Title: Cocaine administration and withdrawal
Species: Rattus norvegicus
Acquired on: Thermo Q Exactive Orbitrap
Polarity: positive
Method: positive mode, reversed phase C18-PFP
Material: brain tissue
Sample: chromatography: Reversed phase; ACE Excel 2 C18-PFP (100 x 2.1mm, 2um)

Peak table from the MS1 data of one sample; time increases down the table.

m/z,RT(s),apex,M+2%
550.1,323,5.3e4,-
537.3,323,5.1e4,-
506.0,323,3.6e4,-
522.1,323,1.1e5,-
535.3,323,9.3e4,-
497.2,323,8.2e4,-
245.2,323,7.2e4,-
254.2,323,6.9e4,-
517.4,323,4.6e4,-
470.6,323,4.6e4,-
548.3,323,3.9e4,-
439.5,323,3.7e4,-
228.3,323,3.7e4,-
469.8,323,3.2e4,-
549.1,323,2.9e4,-
164.4,324,6.8e4,-
254.7,324,4.2e4,-
518.4,324,4.1e4,-
541.4,324,4.1e4,-
491.4,324,3.9e4,-
246.2,324,3.7e4,-
476.3,324,3.6e4,-
881.0,324,3.5e4,-
266.1,324,3.0e4,-
667.2,324,4.2e4,-
614.6,324,3.4e4,-
634.7,324,2.8e4,-
487.4,324,2.7e4,-
373.3,325,3.7e4,-
299.2,325,2.6e4,-
368.1,325,6.1e4,-
378.3,325,6.1e4,-
114.2,325,4.7e4,-
103.2,325,3.2e4,-
301.1,325,3.2e4,-
274.4,325,2.9e4,-
304.1,325,2.9e4,-
316.1,326,6.8e4,-
191.2,326,5.0e4,-
520.3,326,5.0e4,-
516.4,326,4.2e4,-
535.9,326,3.4e4,-
473.9,326,3.0e4,-
629.3,326,2.8e4,-
714.3,326,1.0e5,26
318.1,326,8.0e4,-
719.4,326,5.4e4,-
302.1,326,3.8e4,-
323.3,326,3.1e4,-
317.2,326,2.9e4,-
880.0,326,2.7e4,-
684.5,326,2.7e4,-
640.4,327,6.7e4,-
722.6,327,5.1e4,-
674.5,327,4.3e4,-
613.6,327,4.3e4,-
597.5,327,3.3e4,-
767.7,327,3.2e4,-
875.6,327,3.2e4,-
645.4,327,2.8e4,-
601.5,327,2.6e4,-
544.4,327,9.9e4,-
870.4,327,9.2e4,-
634.4,327,8.5e4,-
639.5,327,6.7e4,-
678.4,327,5.7e4,-
591.5,327,5.3e4,-
283.2,327,4.6e4,-
586.3,327,4.3e4,-
722.4,327,4.1e4,-
593.3,327,2.7e4,-
546.4,327,1.1e5,-
590.4,327,8.1e4,-
167.1,327,8.1e4,-
458.4,327,7.3e4,-
551.5,327,6.7e4,-
415.4,327,5.7e4,-
459.4,327,5.7e4,-
666.1,327,5.5e4,-
566.3,327,4.6e4,-
300.3,327,4.3e4,-
667.4,327,4.3e4,-
454.3,327,4.3e4,-
205.2,327,4.2e4,-
498.4,327,4.2e4,-
157.2,327,4.0e4,-
187.1,327,3.7e4,-
596.4,327,3.7e4,-
425.9,327,3.6e4,-
683.5,327,3.5e4,-
410.3,327,3.4e4,-
278.2,327,3.4e4,-
319.3,327,3.3e4,-
279.2,327,3.2e4,-
417.5,327,3.1e4,-
327.3,327,2.9e4,-
557.5,327,2.9e4,-
385.3,327,2.8e4,-
366.3,327,2.7e4,-
322.3,327,2.6e4,-
328.3,327,2.5e4,-
463.3,328,1.1e5,-
419.4,328,6.9e4,-
414.3,328,6.6e4,-
689.4,328,4.2e4,-
515.9,328,3.4e4,-
690.3,328,3.0e4,-
500.4,328,7.6e4,-
377.4,328,5.1e4,-
513.6,328,3.3e4,-
578.0,329,3.8e4,-
393.4,329,3.1e4,-
264.3,329,1.2e5,-
607.4,329,8.2e4,-
282.5,329,8.1e4,-
594.2,329,6.6e4,-
569.2,329,6.6e4,-
265.1,329,6.4e4,-
573.3,329,5.5e4,-
469.5,329,5.4e4,-
511.6,329,5.2e4,-
273.1,329,5.1e4,-
595.1,329,4.7e4,-
570.3,329,4.1e4,-
531.6,329,3.7e4,-
543.4,329,3.6e4,-
589.5,329,3.6e4,-
621.3,329,3.3e4,-
516.3,329,2.9e4,-
477.5,329,2.7e4,-
407.3,329,2.6e4,-
550.3,329,2.6e4,-
605.4,329,7.1e4,-
290.1,329,5.3e4,-
536.3,329,4.1e4,-
375.3,330,9.1e4,-
95.9,330,4.7e4,-
198.2,331,9.3e4,-
660.8,331,4.2e4,-
443.5,331,3.8e4,-
203.1,331,3.5e4,-
614.4,331,3.4e4,-
429.3,331,3.2e4,-
311.3,331,3.1e4,-
350.3,331,3.0e4,-
571.9,331,3.0e4,-
512.4,331,3.0e4,-
328.3,331,2.9e4,-
204.2,331,2.7e4,-
188.1,331,2.7e4,-
661.3,331,7.5e4,-
299.3,331,4.0e4,-
103.2,331,3.6e4,-
546.6,331,3.5e4,-
196.0,331,3.5e4,-
88.2,331,3.1e4,-
444.4,331,3.1e4,-
501.5,331,3.0e4,-
438.4,331,2.7e4,-
331.1,331,2.5e4,-
269.2,332,3.0e4,-
223.2,332,2.7e4,-
171.2,332,2.6e4,-
686.5,332,2.5e4,-
351.4,332,1.0e5,-
332.1,332,8.4e4,-
680.2,332,7.6e4,-
234.2,332,3.8e4,-
356.4,332,3.4e4,-
722.3,332,2.9e4,-
327.4,332,2.7e4,-
420.2,332,4.6e4,-
425.4,332,4.0e4,-
518.4,332,3.2e4,-
691.6,332,2.9e4,-
315.2,333,7.3e4,-
454.3,333,4.8e4,-
337.3,333,4.7e4,-
380.3,333,4.4e4,-
329.4,333,4.2e4,-
385.3,333,4.0e4,-
157.2,333,3.9e4,-
341.3,333,3.8e4,-
336.2,333,3.6e4,-
468.3,333,3.0e4,-
129.2,333,2.9e4,-
535.5,333,2.6e4,-
679.5,333,4.3e4,-
714.4,333,3.3e4,-
297.3,333,2.7e4,-
338.4,333,2.6e4,-
379.3,334,7.0e4,-
330.1,334,5.9e4,-
681.2,334,4.7e4,-
914.5,334,2.7e4,-
395.5,334,6.3e4,-
544.4,334,4.5e4,-
449.6,334,3.8e4,-
645.4,334,3.5e4,-
615.7,334,3.2e4,-
692.6,334,2.9e4,-
621.7,334,2.9e4,-
268.5,334,2.6e4,-
325.3,334,1.1e5,-
641.3,334,7.7e4,-
316.2,334,7.0e4,-
677.7,334,5.9e4,-
309.2,334,5.3e4,-
638.2,334,5.0e4,-
694.3,334,3.1e4,-
693.2,334,2.8e4,-
459.4,334,2.7e4,-
355.3,335,1.1e5,-
678.1,335,8.2e4,-
317.3,335,7.1e4,-
308.4,335,6.6e4,-
300.3,335,6.5e4,-
318.2,335,4.5e4,-
303.3,335,4.0e4,-
270.3,335,3.0e4,-
658.5,335,2.6e4,-
494.4,335,2.5e4,-
439.2,335,2.5e4,-
730.3,335,4.7e4,-
422.4,335,2.8e4,-
882.5,335,2.6e4,-
427.4,336,6.2e4,-
423.3,336,3.5e4,-
613.5,336,3.1e4,-
296.2,336,8.6e4,-
335.3,336,7.0e4,-
301.2,336,6.0e4,-
333.2,336,4.5e4,-
279.2,336,3.6e4,-
475.1,336,3.4e4,-
484.3,336,2.6e4,-
271.3,337,3.6e4,-
256.4,338,5.1e4,-
456.3,338,4.3e4,-
256.7,338,7.7e4,-
403.3,338,2.8e4,-
398.2,339,5.0e4,-
639.6,339,5.5e4,-
565.5,339,3.9e4,-
760.5,339,3.7e4,-
476.2,339,3.1e4,-
441.3,339,2.8e4,-
343.0,339,1.1e5,-
563.1,339,8.2e4,-
344.3,339,8.0e4,-
346.2,339,7.4e4,-
341.0,339,6.6e4,-
351.3,339,6.4e4,-
718.4,339,6.1e4,-
648.6,339,5.8e4,-
547.3,339,4.3e4,-
800.7,339,3.6e4,-
782.4,339,3.5e4,-
895.8,339,3.3e4,-
567.3,339,3.1e4,-
554.2,339,3.0e4,-
853.5,339,2.7e4,-
479.3,339,2.7e4,-
345.1,340,7.1e4,-
655.6,340,4.2e4,-
713.3,340,4.1e4,-
553.2,340,2.9e4,-
336.5,340,7.4e4,-
708.3,340,7.2e4,-
352.4,340,6.4e4,-
342.2,340,5.2e4,-
325.3,340,4.2e4,-
710.1,340,4.0e4,-
751.4,340,3.4e4,-
333.7,340,3.3e4,-
591.4,340,3.3e4,-
433.0,340,2.8e4,-
347.5,341,6.2e4,-
682.5,341,5.6e4,-
719.4,341,5.3e4,-
368.7,341,4.8e4,-
714.2,341,4.6e4,-
732.6,341,3.6e4,-
698.7,341,3.6e4,-
711.1,341,3.4e4,-
602.6,341,3.3e4,-
647.6,341,3.0e4,-
877.7,341,2.9e4,-
703.6,341,2.8e4,-
327.3,341,1.2e5,28
690.0,341,9.1e4,-
96.2,341,8.4e4,-
305.3,341,6.7e4,-
282.5,341,6.0e4,-
331.2,341,5.9e4,-
361.2,341,4.7e4,-
363.3,341,3.4e4,-
638.5,341,3.4e4,-
613.9,341,3.2e4,-
356.2,341,3.1e4,-
717.5,341,3.1e4,-
360.3,341,3.0e4,-
998.7,341,2.8e4,-
362.2,341,2.8e4,-
662.9,341,4.1e4,-
697.8,341,3.7e4,-
359.3,341,3.6e4,-
612.4,341,3.1e4,-
592.3,341,2.7e4,-
186.1,342,9.3e4,-
114.2,342,6.0e4,-
187.1,342,3.6e4,-
152.2,342,3.6e4,-
388.2,342,2.7e4,-
390.1,342,2.6e4,-
162.1,342,2.6e4,-
202.1,342,3.0e4,-
909.5,342,2.6e4,-
733.9,343,9.1e4,-
902.7,343,3.0e4,-
886.5,343,2.6e4,-
337.3,343,1.1e5,-
616.6,343,6.8e4,-
615.3,343,6.6e4,-
303.4,343,5.7e4,-
689.7,343,5.3e4,-
617.7,343,4.4e4,-
365.3,343,4.4e4,-
366.3,343,3.8e4,-
618.6,343,3.6e4,-
692.6,343,3.3e4,-
490.5,343,3.0e4,-
619.5,343,2.7e4,-
906.0,343,2.6e4,-
585.3,343,2.5e4,-
476.6,343,2.5e4,-
167.1,344,1.1e5,-
353.4,344,1.0e5,-
331.3,344,6.9e4,-
548.1,344,6.8e4,-
298.2,344,5.3e4,-
367.3,344,5.0e4,-
314.4,344,5.0e4,-
339.3,344,5.0e4,-
604.6,344,4.8e4,-
449.7,344,4.6e4,-
593.4,344,4.0e4,-
887.6,344,4.0e4,-
768.4,344,4.0e4,-
656.3,344,3.7e4,-
521.6,344,3.6e4,-
577.4,344,3.5e4,-
281.2,344,3.4e4,-
239.2,344,3.2e4,-
453.4,344,3.1e4,-
540.3,344,3.0e4,-
661.5,344,2.8e4,-
698.3,344,2.8e4,-
458.3,344,2.7e4,-
584.4,344,2.7e4,-
502.5,344,2.7e4,-
299.3,344,2.7e4,-
899.6,344,2.6e4,-
560.7,344,2.6e4,-
690.4,344,7.4e4,-
538.2,344,6.9e4,-
864.8,344,3.8e4,-
880.1,344,3.8e4,-
283.2,344,3.6e4,-
504.6,344,3.3e4,-
553.5,344,3.0e4,-
944.1,344,3.0e4,-
627.5,344,2.6e4,-
573.7,344,2.6e4,-
160.4,345,4.5e4,-
361.2,345,4.4e4,-
288.8,345,3.4e4,-
372.4,345,3.3e4,-
721.3,346,1.1e5,25
383.5,346,4.6e4,-
308.3,346,4.5e4,-
720.6,346,3.7e4,-
440.3,346,3.7e4,-
268.7,346,3.1e4,-
566.2,346,2.9e4,-
390.3,346,2.9e4,-
539.3,346,2.8e4,-
282.9,346,4.4e4,-
234.1,346,4.2e4,-
196.0,346,2.9e4,-
300.2,347,1.2e5,-
315.1,347,6.3e4,-
324.2,347,5.1e4,-
329.3,347,5.0e4,-
363.3,347,3.1e4,-
806.2,348,2.6e4,-
332.1,349,5.0e4,-
798.4,349,2.7e4,-
690.1,350,6.8e4,-
192.3,350,3.5e4,-
